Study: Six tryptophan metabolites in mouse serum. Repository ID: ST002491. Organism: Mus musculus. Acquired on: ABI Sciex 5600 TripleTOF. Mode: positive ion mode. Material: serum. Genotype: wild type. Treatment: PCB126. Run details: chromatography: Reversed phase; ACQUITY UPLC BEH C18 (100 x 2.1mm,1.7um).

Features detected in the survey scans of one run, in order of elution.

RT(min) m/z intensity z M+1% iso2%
12.87 249.1476 3.1e2 - - -
12.87 469.1851 2.9e2 - - -
12.91 461.2733 1.4e3 - - -
12.91 533.3308 8.4e2 - - -
12.91 356.1385 6.5e2 - - -
12.91 561.3282 4.9e2 - - -
12.91 435.3175 4.3e2 - - -
12.95 323.1476 1.3e3 - - -
12.95 313.1631 9.8e2 - - -
12.95 235.1684 9.1e2 - - -
12.95 305.1746 9.0e2 - - -
12.95 346.1682 6.4e2 - - -
12.95 384.2963 5.8e2 - - -
12.95 223.1694 4.7e2 - - -
12.95 451.2898 4.6e2 - - -
12.99 173.0791 3.2e2 - - -
13.03 301.1627 1.8e3 - - -
13.03 493.1943 1.4e3 - - -
13.03 343.1738 1.1e3 - - -
13.03 199.0942 7.6e2 - - -
13.03 469.2938 7.5e2 - - -
13.03 483.3135 6.4e2 - - -
13.03 645.4657 5.7e2 - - -
13.03 289.1787 5.5e2 - - -
13.03 672.4486 5.0e2 - - -
13.03 324.2024 4.7e2 - - -
13.03 728.4879 4.5e2 - - -
13.03 283.1856 4.5e2 - - -
13.03 588.4240 4.4e2 - - -
13.03 538.3514 3.9e2 - - -
13.03 211.0949 3.9e2 - - -
13.07 257.1362 1.8e3 - - -
13.07 271.1522 1.7e3 - - -
13.07 584.3338 1.5e3 - - -
13.07 453.1891 1.4e3 - - -
13.07 500.3785 1.2e3 1 46 -
13.07 351.2161 1.2e3 - - -
13.07 454.3032 1.1e3 - - -
13.07 771.5092 1.0e3 - - -
13.07 329.1586 9.1e2 - - -
13.07 299.1476 9.0e2 - - -
13.07 226.1810 8.6e2 - - -
13.07 316.1809 8.2e2 - - -
13.07 393.2967 8.1e2 - - -
13.07 291.1944 7.3e2 - - -
13.07 456.3198 7.1e2 - - -
13.07 287.1491 7.1e2 - - -
13.07 275.1631 6.5e2 - - -
13.07 495.3155 6.5e2 - - -
13.07 490.2980 6.2e2 - - -
13.07 598.3870 6.1e2 - - -
13.07 140.0681 6.0e2 - - -
13.07 279.1583 5.3e2 - - -
13.07 123.0980 3.4e2 - - -
13.11 484.3509 1.2e3 - - -
13.11 526.3639 1.0e3 - - -
13.11 586.4124 9.8e2 - - -
13.11 518.3258 8.8e2 - - -
13.11 265.1799 7.9e2 - - -
13.11 466.2948 7.7e2 - - -
13.11 310.2293 5.6e2 - - -
13.11 347.1810 5.2e2 - - -
13.11 382.2439 5.2e2 - - -
13.11 108.0805 5.1e2 - - -
13.11 529.3699 5.0e2 - - -
13.11 543.3953 4.6e2 - - -
13.11 185.0789 3.8e2 - - -
13.11 361.2006 3.2e2 - - -
13.11 90.5069 3.1e2 - - -
13.15 295.1896 1.5e3 - - -
13.15 534.3224 1.4e3 - - -
13.15 423.3258 1.1e3 - - -
13.15 211.1330 8.6e2 - - -
13.15 556.4055 7.3e2 - - -
13.15 533.3290 6.5e2 - - -
13.15 513.3431 5.7e2 - - -
13.15 297.1371 5.1e2 - - -
13.15 388.2504 5.0e2 - - -
13.15 406.2899 4.0e2 - - -
13.15 606.3191 3.8e2 - - -
13.15 537.3369 3.8e2 - - -
13.15 554.3644 2.7e2 - - -
13.19 387.1947 2.0e3 - - -
13.19 307.1888 1.2e3 - - -
13.19 267.1956 9.9e2 - - -
13.19 716.5183 6.8e2 - - -
13.19 413.3006 5.0e2 - - -
13.19 424.2901 4.5e2 - - -
13.23 434.2433 1.9e3 - - -
13.23 546.3204 1.2e3 - - -
13.23 595.3968 8.0e2 - - -
13.23 244.1917 5.7e2 - - -
13.23 209.1905 5.6e2 - - -
13.27 279.2321 2.2e3 - - -
13.27 369.2262 2.0e3 - - -
13.27 368.2667 1.5e3 - - -
13.27 501.3002 1.5e3 - - -
13.27 542.3935 1.3e3 - - -
13.27 483.3540 1.2e3 - - -
13.27 741.4951 1.1e3 - - -
13.27 591.3766 1.1e3 - - -
13.27 700.4934 9.9e2 - - -
13.27 699.4875 9.5e2 - - -
13.27 556.3696 8.4e2 - - -
13.27 445.2432 7.9e2 - - -
13.27 227.0885 7.7e2 - - -
13.27 614.4112 7.2e2 - - -
13.27 654.4506 7.1e2 - - -
13.27 193.1587 6.8e2 - - -
13.27 657.4325 6.1e2 - - -
13.27 486.3435 5.9e2 - - -
13.27 548.3491 5.8e2 - - -
13.27 757.5298 5.5e2 - - -
13.27 734.5282 5.2e2 - - -
13.27 225.1856 5.2e2 - - -
13.27 136.1121 5.1e2 - - -
13.27 115.9636 5.1e2 - - -
13.27 99.9685 5.0e2 - - -
13.27 251.1643 4.4e2 - - -
13.27 128.9599 3.6e2 - - -
13.31 386.3265 1.9e3 - - -
13.31 279.1811 7.0e2 - - -
13.31 451.2975 6.2e2 - - -
13.31 564.3769 5.9e2 - - -
13.35 393.3039 1.1e3 - - -
13.35 327.1787 5.6e2 - - -
13.35 382.2765 4.8e2 - - -
13.39 536.3354 1.7e3 - - -
13.39 478.3228 1.6e3 - - -
13.39 602.4471 8.1e2 - - -
13.39 349.2001 6.7e2 - - -
13.39 629.4326 5.6e2 - - -
13.39 607.4016 5.0e2 - - -
13.39 308.2070 4.7e2 - - -
13.39 69.9933 4.4e2 - - -
13.39 690.4991 4.3e2 - - -
13.39 243.8851 3.6e2 - - -
13.43 744.4528 1.7e3 - - -
13.43 223.1698 1.5e3 - - -
13.43 700.4268 1.3e3 - - -
13.43 126.9622 1.2e3 - - -
13.43 345.2437 1.2e3 - - -
13.43 335.2197 1.2e3 - - -
13.43 285.1312 1.1e3 - - -
13.43 333.2046 1.1e3 - - -
13.43 253.2172 9.7e2 - - -
13.43 329.2320 9.0e2 - - -
13.43 642.4440 8.4e2 - - -
13.43 686.4650 8.0e2 - - -
13.43 656.4270 7.6e2 - - -
13.43 440.3219 7.3e2 - - -
13.43 581.3083 7.1e2 - - -
13.43 217.1053 5.5e2 - - -
13.43 323.2200 4.6e2 - - -
13.43 482.3344 4.1e2 - - -
13.43 211.0942 3.3e2 - - -
13.46 249.1845 2.2e3 - - -
13.46 442.3381 2.0e3 1 33 -
13.46 363.2523 1.5e3 - - -
13.46 570.3883 1.3e3 - - -
13.46 321.2414 1.3e3 - - -
13.46 363.1835 1.3e3 - - -
13.46 426.3090 1.3e3 - - -
13.46 563.3754 9.9e2 - - -
13.46 481.3063 8.8e2 - - -
13.46 493.3504 8.8e2 - - -
13.46 410.2790 7.7e2 - - -
13.46 485.3470 6.8e2 - - -
13.46 603.4157 5.0e2 - - -
13.46 744.5174 4.7e2 - - -
13.46 663.4307 4.3e2 - - -
13.46 145.9541 3.6e2 - - -
13.50 477.2018 1.2e3 - - -
13.50 321.2042 8.3e2 - - -
13.50 509.3296 8.1e2 - - -
13.50 289.2531 8.0e2 - - -
13.50 365.1800 7.6e2 - - -
13.50 353.2343 7.6e2 - - -
13.50 537.3752 7.1e2 - - -
13.50 526.3118 6.7e2 - - -
13.50 354.2473 6.7e2 - - -
13.50 515.3639 5.9e2 - - -
13.54 419.2368 1.0e3 - - -
13.54 567.3705 9.0e2 - - -
13.54 639.4380 4.7e2 - - -
13.58 203.1425 1.4e3 - - -
13.58 632.4416 8.9e2 - - -
13.62 598.2457 1.7e3 - - -
13.62 748.5390 1.7e3 - - -
13.62 588.4127 1.4e3 - - -
13.62 335.1265 1.4e3 - - -
13.62 471.3413 1.3e3 - - -
13.62 704.5166 1.3e3 - - -
13.62 279.1874 1.2e3 - - -
13.62 515.2951 1.1e3 - - -
13.62 528.3739 1.1e3 - - -
13.62 396.2622 9.4e2 - - -
13.62 427.3120 9.3e2 - - -
13.62 361.2336 9.0e2 - - -
13.62 85.9406 7.7e2 - - -
13.62 533.3371 7.2e2 - - -
13.62 100.9565 6.2e2 - - -
13.62 60.0443 6.1e2 - - -
13.66 493.3140 2.1e3 - - -
13.66 497.3413 2.0e3 - - -
13.66 628.4289 2.0e3 - - -
13.66 713.4692 1.9e3 - - -
13.66 505.3350 1.9e3 - - -
13.66 315.1785 1.9e3 - - -
13.66 459.2577 1.8e3 - - -
13.66 605.3968 1.8e3 1 48 -
13.66 541.3945 1.8e3 - - -
13.66 401.2158 1.6e3 - - -
13.66 309.2265 1.6e3 - - -
13.66 425.3116 1.6e3 - - -
13.66 660.4891 1.5e3 - - -
13.66 553.3587 1.5e3 - - -
13.66 641.4451 1.4e3 - - -
13.66 412.2913 1.4e3 - - -
13.66 313.2381 1.4e3 - - -
13.66 467.3213 1.4e3 - - -
13.66 546.8657 1.4e3 - - -
13.66 369.3516 1.4e3 - - -
13.66 351.2390 1.4e3 - - -
13.66 319.1616 1.1e3 - - -
13.66 374.2235 9.2e2 - - -
13.66 98.9610 9.0e2 - - -
13.66 241.1055 8.2e2 - - -
13.66 84.9944 8.1e2 - - -
13.66 236.1650 7.8e2 - - -
13.66 465.3096 7.6e2 - - -
13.66 571.3854 7.2e2 - - -
13.66 283.2641 5.9e2 - - -
13.70 319.2230 2.2e3 - - -
13.70 279.2318 2.2e3 - - -
13.70 297.2438 2.1e3 - - -
13.70 273.1677 2.1e3 - - -
13.70 122.0962 1.9e3 - - -
13.70 611.3995 1.7e3 - - -
13.70 339.2509 1.4e3 - - -
13.70 621.4191 1.3e3 - - -
13.70 616.4612 1.2e3 - - -
13.70 546.3574 1.2e3 - - -
13.70 591.3725 1.0e3 - - -
13.74 597.4223 2.1e3 - - -
13.74 307.2281 1.5e3 - - -
13.74 281.2480 1.3e3 - - -
13.74 477.3162 9.7e2 - - -
13.74 104.1070 8.8e2 - - -
13.78 584.2946 2.1e3 - - -
13.78 309.2285 1.7e3 - - -
13.78 395.2645 1.1e3 - - -
13.82 338.2193 1.6e3 - - -
13.82 124.0864 1.4e3 - - -
13.86 481.3000 2.2e3 - - -
13.86 600.4361 1.8e3 - - -
13.86 240.0998 1.3e3 - - -
13.86 629.4305 1.2e3 - - -
13.90 510.3575 2.1e3 - - -
13.90 409.2802 1.8e3 - - -
13.90 509.3328 9.9e2 - - -
13.94 599.4351 2.1e3 - - -
13.94 367.2679 9.8e2 - - -
14.06 391.2877 1.8e3 - - -
14.14 389.2530 2.2e3 - - -
14.14 226.1806 1.0e3 - - -
14.18 279.2333 1.6e3 - - -
14.18 83.9976 1.3e3 - - -
14.18 441.3334 1.1e3 - - -
14.26 679.4718 2.0e3 - - -
14.30 213.1098 2.0e3 - - -
14.30 483.3511 1.6e3 - - -
14.38 669.4421 2.1e3 - - -
14.38 616.4711 1.5e3 - - -
14.41 298.6468 1.8e3 - - -
14.49 595.2574 2.0e3 - - -
14.49 596.2588 1.9e3 - - -
14.53 528.8207 1.9e3 - - -
14.57 329.1962 2.1e3 - - -
14.57 258.2496 1.7e3 - - -
14.57 251.1851 1.1e3 - - -
14.61 239.2358 2.2e3 - - -
14.61 356.1920 1.8e3 - - -
14.61 657.4790 1.5e3 - - -
14.65 409.2799 2.1e3 - - -
14.65 562.3477 1.7e3 - - -
14.65 384.2406 8.6e2 - - -
14.77 624.2743 2.0e3 - - -
14.77 556.3685 2.0e3 - - -
14.77 660.4820 2.0e3 - - -
14.77 425.3113 2.0e3 - - -
14.77 454.3000 1.8e3 - - -
14.77 373.2191 1.7e3 - - -
14.77 642.4351 1.5e3 - - -
14.77 602.2985 1.3e3 - - -
14.77 528.3706 1.0e3 - - -
14.81 445.2785 2.2e3 - - -
14.81 641.4463 2.0e3 - - -
14.81 618.9230 1.6e3 - - -
14.81 401.2133 1.6e3 - - -
14.81 644.2612 1.6e3 - - -
14.81 548.3200 1.4e3 - - -
14.85 724.9563 2.2e3 - - -
14.85 122.0961 2.0e3 - - -
14.85 315.1783 1.9e3 - - -
14.85 543.3975 1.6e3 - - -
14.85 410.2771 1.6e3 - - -
14.85 293.1964 1.4e3 - - -
14.85 485.3563 9.7e2 - - -
14.89 467.3214 1.7e3 - - -
14.89 703.4448 1.6e3 - - -
14.89 257.1359 1.4e3 - - -
14.89 588.4011 1.4e3 - - -
14.89 602.3457 1.3e3 - - -
14.89 412.2891 7.8e2 - - -
14.89 771.5040 6.6e2 - - -
14.93 389.2537 1.7e3 - - -
14.93 670.4494 1.1e3 - - -
14.93 607.3828 6.7e2 - - -
14.97 596.9099 9.5e2 - - -
15.01 553.3590 1.3e3 - - -
15.01 683.4539 1.2e3 - - -
15.01 594.4314 8.6e2 2 63 -
15.01 241.1048 6.4e2 - - -
15.01 399.3092 5.4e2 - - -
15.05 568.3877 1.8e3 - - -
15.05 349.2738 1.7e3 - - -
15.05 757.5206 8.4e2 - - -
15.05 294.1955 6.1e2 - - -
15.05 711.5019 5.7e2 - - -
15.05 482.4030 5.0e2 - - -
15.05 574.8987 4.2e2 - - -
15.09 612.2812 2.2e3 - - -
15.09 301.1624 1.6e3 - - -
15.09 560.3749 1.6e3 - - -
15.09 470.3326 1.4e3 - - -
15.09 505.3311 1.3e3 - - -
15.09 667.4798 1.3e3 - - -
15.09 691.9674 8.1e2 - - -
15.09 274.2747 8.0e2 - - -
15.09 572.4190 7.2e2 - - -
15.09 650.4131 6.0e2 - - -
15.09 597.4199 5.9e2 - - -
15.09 261.1308 5.0e2 - - -
15.09 122.9640 4.3e2 - - -
15.13 502.3482 1.5e3 - - -
15.13 597.3884 1.5e3 - - -
15.13 480.3353 1.4e3 - - -
15.13 298.3117 1.4e3 - - -
15.13 143.9588 1.2e3 - - -
15.13 392.2285 1.0e3 - - -
15.13 556.4421 1.0e3 - - -
15.13 572.9203 9.8e2 - - -
15.13 436.2538 9.6e2 - - -
15.13 255.1209 9.3e2 - - -
15.13 425.2506 9.1e2 - - -
15.13 445.2466 8.7e2 - - -
15.13 702.5013 6.8e2 - - -
15.13 647.4042 5.8e2 - - -
15.13 689.4909 5.6e2 - - -
15.13 381.2619 5.0e2 - - -
15.13 289.2048 4.6e2 - - -
15.13 100.9564 4.2e2 - - -
15.13 90.5070 4.1e2 - - -
15.17 285.1319 1.5e3 - - -
15.17 352.2391 1.4e3 - - -
15.17 542.3929 1.3e3 - - -
15.17 343.1738 1.3e3 - - -
15.17 645.4646 1.1e3 - - -
15.17 393.2973 1.1e3 - - -
15.17 459.2579 1.0e3 - - -
15.17 353.1580 9.5e2 - - -
15.17 669.9579 9.2e2 - - -
15.17 697.4728 8.1e2 - - -
15.17 575.3973 7.9e2 - - -
15.17 716.5199 7.6e2 - - -
15.17 658.4746 7.6e2 - - -
15.17 460.7983 7.4e2 - - -
15.17 575.3384 6.5e2 - - -
15.17 217.1057 6.4e2 - - -
15.17 184.9858 6.4e2 - - -
15.17 651.4259 6.0e2 - - -
15.17 85.9404 4.6e2 - - -
15.21 327.2506 1.8e3 - - -
15.21 810.5562 1.1e3 - - -
15.21 423.2540 8.0e2 - - -
15.25 766.5309 1.4e3 - - -
15.25 526.3623 7.4e2 - - -
15.25 84.9945 6.2e2 - - -
15.25 312.3269 6.2e2 - - -
15.29 722.5054 1.5e3 1 52 -
15.29 209.1900 1.3e3 - - -
15.29 243.1204 7.6e2 - - -
15.29 562.8660 4.7e2 - - -
15.29 133.9297 3.4e2 - - -
15.29 211.0952 2.9e2 - - -
15.33 634.4523 2.1e3 - - -
15.33 377.2659 1.2e3 - - -
15.33 251.1840 8.4e2 - - -
15.33 494.3249 8.3e2 - - -
